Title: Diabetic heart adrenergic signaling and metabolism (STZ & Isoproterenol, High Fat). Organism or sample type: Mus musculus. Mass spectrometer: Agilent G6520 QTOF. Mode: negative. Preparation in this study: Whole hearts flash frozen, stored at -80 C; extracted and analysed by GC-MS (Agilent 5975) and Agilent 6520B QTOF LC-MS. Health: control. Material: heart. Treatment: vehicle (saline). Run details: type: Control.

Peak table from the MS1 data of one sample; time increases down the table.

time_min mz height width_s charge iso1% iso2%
19.11 159.008 1.5e3 11 - - -
19.13 308.985 3.2e3 9 1 15 -
19.13 349.015 2.3e3 7 - - -
19.13 74.022 1.4e3 14 - - -
19.13 170.964 1.0e3 12 - - -
19.13 72.991 9.5e2 12 - - -
19.13 542.057 8.2e2 9 - - -
19.13 348.018 7.8e2 9 - - -
19.15 154.988 2.3e3 13 - - -
19.15 587.016 9.4e2 11 - - -
19.15 594.049 8.7e2 12 - - -
19.16 174.963 1.4e3 6 - - -
19.18 235.985 3.1e3 16 - - -
19.18 316.961 1.1e3 11 - - -
19.18 136.025 1.0e3 15 - - -
19.23 461.260 1.9e3 37 - - -
19.23 463.258 8.6e2 26 - - -
19.30 582.052 1.5e3 7 - - -
19.30 116.956 1.2e3 40 - - -
19.30 310.894 1.1e3 6 - - -
19.31 395.079 2.7e3 11 - - -
19.31 147.026 2.6e3 10 - - -
19.31 292.884 1.7e3 9 - - -
19.31 582.047 1.6e3 11 - - -
19.31 210.926 1.4e3 11 - - -
19.31 174.952 1.1e3 7 - - -
19.31 364.885 8.6e2 8 - - -
19.33 208.930 3.7e3 7 - - -
19.33 261.031 2.4e3 7 - - -
19.33 234.916 1.8e3 7 - - -
19.36 338.058 3.2e3 10 1 18 -
19.36 354.052 1.5e3 6 - - -
19.36 316.966 1.3e3 8 - - -
19.36 146.041 1.1e3 7 - - -
19.36 273.030 1.0e3 11 - - -
19.36 678.082 8.0e2 10 - - -
19.38 457.059 1.0e3 8 - - -
19.38 273.033 9.1e2 7 - - -
19.38 272.081 7.8e2 18 - - -
19.39 306.981 2.4e3 6 - - -
19.39 270.958 2.3e3 5 - - -
19.39 424.966 1.0e3 9 - - -
19.39 312.908 8.3e2 7 - - -
19.41 243.023 2.3e3 15 - - -
19.41 252.999 1.3e3 11 - - -
19.41 459.025 1.2e3 19 - - -
19.41 305.035 1.0e3 6 - - -
19.41 462.932 1.0e3 9 - - -
19.41 426.921 1.0e3 10 - - -
19.41 307.065 8.4e2 5 - - -
19.41 415.031 8.1e2 6 - - -
19.43 366.958 2.9e3 8 - - -
19.43 334.940 2.0e3 14 - - -
19.43 230.958 2.0e3 7 - - -
19.43 300.042 1.4e3 9 - - -
19.43 405.928 1.2e3 12 - - -
19.43 308.944 1.1e3 12 - - -
19.43 256.964 7.8e2 8 - - -
19.44 194.903 2.4e3 40 - - -
19.44 380.965 2.2e3 10 - - -
19.44 351.040 2.1e3 8 - - -
19.44 152.991 1.4e3 10 - - -
19.44 537.005 1.1e3 7 - - -
19.44 478.078 9.7e2 10 - - -
19.46 344.015 3.5e3 10 - - -
19.46 529.092 1.1e3 7 - - -
19.48 321.040 1.9e3 7 - - -
19.48 274.978 1.0e3 12 - - -
19.48 310.898 8.6e2 13 - - -
19.48 406.931 8.2e2 8 - - -
19.48 244.928 8.1e2 7 - - -
19.48 469.937 7.8e2 24 - - -
19.49 464.895 1.8e3 9 1 17 -
19.49 482.907 1.4e3 14 - - -
19.49 264.030 9.4e2 12 - - -
19.49 435.055 8.7e2 27 - - -
19.51 437.047 2.5e3 6 - - -
19.51 422.979 8.7e2 9 - - -
19.51 368.911 8.4e2 4 - - -
19.53 453.009 1.6e3 15 - - -
19.53 129.016 1.5e3 8 - - -
19.54 111.006 2.1e3 7 - - -
19.54 289.028 2.0e3 9 - - -
19.54 256.229 9.5e2 23 - - -
19.56 138.975 3.9e3 7 - - -
19.56 336.993 1.9e3 11 - - -
19.56 391.562 1.5e3 10 2 54 -
19.56 822.085 1.4e3 12 1 35 -
19.56 525.059 1.1e3 8 - - -
19.56 306.985 9.9e2 8 - - -
19.56 160.958 8.7e2 10 - - -
19.56 300.971 8.5e2 8 - - -
19.58 519.041 3.1e3 8 1 16 -
19.58 489.031 2.8e3 7 - - -
19.58 414.969 1.9e3 11 - - -
19.58 336.990 1.8e3 7 - - -
19.58 807.108 1.8e3 7 - - -
19.58 384.957 1.7e3 10 - - -
19.58 332.955 1.1e3 8 - - -
19.58 511.009 8.6e2 6 - - -
19.58 359.078 8.4e2 9 - - -
19.58 305.040 7.9e2 6 - - -
19.59 210.995 3.7e3 9 - - -
19.59 316.973 2.8e3 11 - - -
19.59 272.877 1.4e3 48 - - -
19.59 541.019 9.8e2 7 - - -
19.61 198.995 2.3e3 9 - - -
19.61 318.972 1.2e3 10 - - -
19.63 234.914 2.4e3 20 - - -
19.64 168.986 1.8e3 19 - - -
19.64 210.926 1.8e3 19 - - -
19.64 247.039 1.1e3 8 - - -
19.64 307.073 1.0e3 8 - - -
19.64 359.086 9.4e2 11 - - -
19.66 122.965 1.3e3 52 - - -
19.66 173.953 1.2e3 100 - - -
19.66 282.244 9.6e2 91 - - -
19.68 686.086 2.6e3 9 - - -
19.68 259.915 7.8e2 47 - - -
19.69 326.946 1.8e3 8 - - -
19.69 384.903 1.1e3 12 - - -
19.69 275.019 1.0e3 8 - - -
19.69 257.917 9.6e2 72 - - -
19.71 309.094 3.8e3 11 - - -
19.71 266.933 2.1e3 8 - - -
19.71 356.985 1.2e3 12 - - -
19.71 702.057 1.0e3 10 1 47 -
19.71 402.915 1.0e3 13 - - -
19.71 110.985 8.9e2 5 - - -
19.73 118.939 3.5e3 8 - - -
19.73 358.084 1.5e3 30 - - -
19.73 641.143 8.8e2 12 - - -
19.73 348.906 8.0e2 8 - - -
19.74 252.909 2.9e3 6 - - -
19.74 134.910 1.4e3 8 - - -
19.74 1112.963 1.1e3 80 - - -
19.74 1017.946 7.8e2 11 - - -
19.76 236.016 1.5e3 10 - - -
19.76 731.077 1.4e3 7 1 32 -
19.76 513.030 8.5e2 13 - - -
19.78 400.997 2.6e3 8 1 26 -
19.78 174.947 1.7e3 21 - - -
19.78 420.987 1.7e3 5 - - -
19.78 247.043 1.3e3 11 - - -
19.79 338.041 1.0e3 11 - - -
19.79 556.948 9.6e2 10 - - -
19.79 647.051 9.3e2 7 - - -
19.79 396.855 9.2e2 20 - - -
19.79 360.976 7.8e2 9 - - -
19.81 345.003 2.3e3 12 - - -
19.81 386.024 1.3e3 12 - - -
19.81 382.982 1.2e3 10 - - -
19.81 380.976 9.4e2 8 - - -
19.81 280.015 9.3e2 10 - - -
19.81 538.938 7.8e2 8 - - -
19.83 671.066 3.1e3 12 1 22 21
19.83 935.163 1.3e3 8 - - -
19.83 687.045 7.8e2 8 - - -
19.84 272.082 3.7e3 13 - - -
19.84 230.016 1.9e3 21 - - -
19.84 171.062 1.8e3 6 - - -
19.84 461.262 1.6e3 38 - - -
19.84 504.068 1.0e3 7 - - -
19.84 127.073 9.4e2 8 - - -
19.84 661.113 8.5e2 11 - - -
19.84 444.897 8.0e2 14 - - -
19.86 655.094 3.4e3 12 1 28 -
19.86 612.344 1.1e3 10 - - -
19.86 197.951 9.1e2 11 - - -
19.86 959.955 8.6e2 26 - - -
19.88 198.949 3.5e3 23 - - -
19.88 366.917 3.2e3 10 1 26 17
19.88 247.040 1.5e3 16 - - -
19.88 270.933 1.4e3 7 - - -
19.88 693.048 1.1e3 10 - - -
19.88 489.270 9.7e2 37 - - -
19.88 677.075 8.5e2 12 - - -
19.89 287.939 1.5e3 7 - - -
19.89 289.940 1.4e3 9 - - -
19.89 354.035 8.2e2 14 - - -
19.91 455.090 1.9e3 7 - - -
19.94 258.915 3.7e3 149 - - -
19.96 214.908 1.6e3 21 - - -
19.96 312.899 1.0e3 34 - - -
19.96 274.874 8.8e2 15 3 79 -
19.98 234.916 3.3e3 15 1 14 -
19.98 366.909 1.5e3 9 - - -
19.98 643.104 1.1e3 12 - - -
19.98 268.896 1.0e3 11 - - -
19.99 336.891 2.0e3 50 - - -
19.99 138.936 1.3e3 35 - - -
19.99 156.941 9.3e2 23 - - -
19.99 294.883 8.1e2 8 - - -
19.99 332.850 8.0e2 19 - - -
19.99 325.011 7.8e2 6 - - -
20.01 233.918 3.7e3 13 - - -
20.01 292.884 3.3e3 11 - - -
20.01 210.926 2.3e3 14 - - -
20.01 310.895 2.0e3 12 1 31 -
20.01 364.881 1.9e3 12 - - -
20.01 196.899 1.3e3 41 - - -
20.01 449.281 1.0e3 32 - - -
20.06 194.902 1.7e3 15 - - -
20.07 301.958 1.4e3 13 - - -
20.07 174.952 1.1e3 9 - - -
20.07 434.286 7.9e2 20 - - -
20.11 324.938 1.7e3 11 - - -
20.11 230.990 1.4e3 8 - - -
20.11 358.083 1.1e3 13 - - -
20.12 304.053 3.5e3 11 - - -
20.12 423.020 3.1e3 13 - - -
20.12 245.006 2.6e3 8 - - -
20.12 385.000 1.1e3 14 - - -
20.12 305.052 9.0e2 8 - - -
20.12 251.122 8.8e2 11 - - -
20.12 386.015 8.5e2 10 - - -
20.12 732.057 7.9e2 5 - - -
20.14 562.966 1.5e3 12 - - -
20.14 192.986 1.2e3 12 - - -
20.14 372.047 1.1e3 13 - - -
20.14 441.959 1.0e3 12 - - -
20.14 116.956 8.6e2 16 - - -
20.16 639.940 1.5e3 13 1 31 -
20.16 421.975 1.1e3 14 - - -
20.16 657.951 1.1e3 12 - - -
20.16 372.042 9.8e2 7 - - -
20.16 701.090 9.4e2 13 - - -
20.16 135.045 8.1e2 9 - - -
20.17 731.058 3.3e3 11 - - -
20.17 450.022 3.2e3 16 1 23 -
20.17 360.066 3.1e3 13 - - -
20.17 428.039 2.8e3 14 - - -
20.17 426.008 1.8e3 8 - - -
20.17 150.976 1.8e3 15 - - -
20.17 390.010 1.5e3 11 - - -
20.17 581.966 1.3e3 13 - - -
20.17 527.995 1.1e3 12 - - -
20.17 138.975 9.8e2 21 - - -
20.17 445.973 8.6e2 8 - - -
20.19 419.978 2.5e3 13 - - -
20.19 737.066 1.3e3 9 - - -
20.19 730.103 1.1e3 12 - - -
20.21 753.061 2.0e3 10 1 31 -
20.21 517.024 1.3e3 9 - - -
20.21 383.048 1.1e3 12 - - -
20.21 653.127 8.9e2 12 - - -
20.22 210.995 3.9e3 15 - - -
20.22 509.986 1.3e3 13 - - -
20.22 1062.140 1.1e3 9 - - -
20.22 439.040 1.1e3 11 - - -
20.22 483.984 1.0e3 11 - - -
20.22 432.008 1.0e3 14 - - -
20.22 449.276 8.0e2 8 - - -
20.24 516.041 2.0e3 13 - - -
20.24 518.052 8.0e2 7 - - -
20.26 481.974 3.3e3 9 1 20 -
20.26 576.058 1.0e3 8 - - -
20.26 487.981 9.2e2 6 - - -
20.26 813.058 8.9e2 6 - - -
20.27 481.977 3.2e3 11 1 22 -
20.27 604.055 2.7e3 9 1 23 18
20.27 588.062 2.0e3 13 1 21 -
20.27 485.976 1.6e3 7 - - -
20.27 504.990 1.6e3 7 - - -
20.27 585.961 1.2e3 6 - - -
20.27 565.950 1.1e3 9 - - -
20.27 545.947 8.8e2 8 - - -
20.29 459.041 1.7e3 6 - - -
20.29 444.223 7.9e2 10 - - -
20.31 459.990 2.3e3 8 - - -
20.36 114.930 2.5e3 10 - - -
20.36 121.026 2.4e3 8 - - -
20.36 280.902 9.6e2 7 - - -
20.37 1033.918 3.2e3 10 1 25 17
20.37 165.015 1.2e3 7 - - -
20.39 220.892 9.4e2 17 - - -
20.41 336.880 3.1e3 40 - - -
20.41 96.967 2.8e3 37 - - -
20.41 358.873 1.3e3 34 - - -
20.41 390.862 1.1e3 10 - - -
20.41 531.265 9.5e2 26 - - -
20.42 356.845 2.9e3 7 - - -
20.42 394.837 2.2e3 26 - - -
20.42 414.833 1.1e3 16 - - -
20.44 232.904 3.8e3 17 - - -
20.44 452.808 9.1e2 11 - - -
20.44 456.830 7.9e2 15 - - -
20.46 352.849 1.8e3 39 - - -
20.46 316.870 1.5e3 32 - - -
20.46 237.897 1.1e3 27 - - -
20.46 138.923 9.0e2 8 - - -
20.46 134.917 8.4e2 14 - - -
20.46 512.778 8.4e2 31 - - -
20.47 356.841 3.2e3 27 - - -
20.47 505.248 9.6e2 26 - - -
20.49 1017.947 2.2e3 30 - - -
20.49 436.806 2.0e3 22 - - -
20.49 376.832 1.5e3 25 - - -
20.49 158.926 1.3e3 20 - - -
20.49 340.867 1.1e3 21 - - -
20.49 360.866 8.8e2 29 - - -
20.49 999.899 8.4e2 22 - - -
20.49 1001.898 8.1e2 36 - - -
20.51 454.815 1.2e3 22 - - -
20.54 118.948 2.6e3 42 - - -
20.54 238.896 1.1e3 31 - - -
20.54 398.840 1.0e3 17 - - -
20.54 255.907 8.2e2 31 - - -
20.56 330.879 2.2e3 22 - - -
20.56 178.881 1.0e3 18 - - -
20.56 514.770 9.9e2 26 - - -
20.57 276.885 1.3e3 23 - - -
20.57 315.874 1.3e3 21 - - -
20.57 959.953 9.2e2 99 - - -
20.57 478.811 8.2e2 30 - - -
20.57 256.895 8.0e2 8 - - -
20.59 434.814 2.8e3 11 - - -
20.59 298.861 9.9e2 16 - - -
20.59 494.774 9.3e2 18 - - -
20.59 297.862 9.1e2 13 - - -
20.59 278.858 8.3e2 12 - - -
20.61 318.868 9.7e2 8 - - -
20.62 194.936 3.3e3 9 - - -
20.62 476.812 1.4e3 19 - - -
20.62 220.896 1.3e3 15 - - -
20.62 298.866 1.1e3 24 - - -
20.64 156.932 2.6e3 41 - - -
20.65 434.809 2.9e3 15 1 23 -
20.65 396.844 9.6e2 27 - - -
20.65 416.843 9.1e2 15 - - -
20.67 134.916 1.1e3 17 - - -
20.67 241.138 8.1e2 11 - - -
20.67 375.839 8.0e2 28 - - -
20.69 392.850 1.4e3 30 - - -
20.70 175.941 9.2e2 42 - - -
20.72 398.845 1.4e3 30 - - -
20.72 476.818 1.4e3 14 - - -
20.72 297.865 8.6e2 12 - - -
20.74 280.898 8.6e2 19 - - -
20.74 178.962 8.4e2 18 - - -
20.75 450.825 1.6e3 40 - - -
20.75 200.941 1.2e3 21 - - -
20.75 376.839 1.0e3 16 - - -
20.77 347.038 8.6e2 17 - - -
20.79 276.882 1.6e3 23 - - -
20.79 260.905 1.1e3 55 - - -
20.79 256.891 9.2e2 24 - - -
20.79 1121.995 8.0e2 316 - - -
20.80 390.858 3.3e3 26 1 23 -
20.80 313.883 2.1e3 12 - - -
20.80 274.876 1.3e3 39 - - -
20.80 152.922 1.0e3 18 - - -
20.82 262.998 3.9e3 41 1 17 -
20.82 347.042 9.4e2 10 - - -
20.84 372.848 3.8e3 33 - - -
20.84 330.888 2.5e3 19 1 16 -
20.84 432.813 1.9e3 27 - - -
20.84 354.841 1.6e3 37 - - -
20.84 134.891 1.2e3 40 - - -
20.84 253.917 9.8e2 28 - - -
20.84 170.890 9.0e2 12 - - -
20.84 408.869 8.5e2 17 - - -
20.85 693.958 8.2e2 73 - - -
20.87 194.900 3.2e3 8 - - -
20.87 332.868 9.2e2 8 - - -
20.87 259.014 7.9e2 26 - - -
20.89 373.849 1.1e3 18 - - -
20.89 200.943 8.8e2 19 - - -
20.90 196.910 1.2e3 22 - - -
20.90 116.947 9.3e2 9 - - -
20.95 357.081 1.5e3 34 - - -
20.95 195.900 8.7e2 12 - - -
20.99 152.925 8.5e2 14 - - -
21.04 257.915 1.0e3 7 - - -
21.05 198.947 1.7e3 16 - - -
21.05 122.965 1.4e3 44 - - -
21.07 214.912 1.5e3 7 - - -
21.10 259.915 1.1e3 38 - - -
21.12 332.851 1.1e3 24 - - -
21.12 350.851 8.4e2 29 - - -
21.15 449.280 9.0e2 64 - - -
21.19 138.936 1.1e3 23 - - -
21.19 366.879 9.3e2 11 - - -
21.22 112.933 1.0e3 22 - - -
21.22 293.884 9.6e2 27 - - -
21.24 268.894 9.2e2 23 - - -
21.24 260.912 8.6e2 21 - - -
21.25 287.904 1.7e3 15 - - -
21.27 461.261 1.4e3 58 - - -
21.27 487.271 1.1e3 52 - - -
21.28 116.952 1.3e3 25 - - -
21.28 209.929 8.9e2 26 - - -
21.30 257.917 1.2e3 30 - - -
21.30 294.879 1.1e3 13 - - -
21.32 288.903 3.9e3 27 - - -
21.32 214.909 2.1e3 29 - - -
21.32 489.263 8.8e2 24 - - -
21.32 476.080 8.7e2 8 - - -
21.32 370.860 8.7e2 25 - - -
21.32 338.886 8.1e2 15 - - -
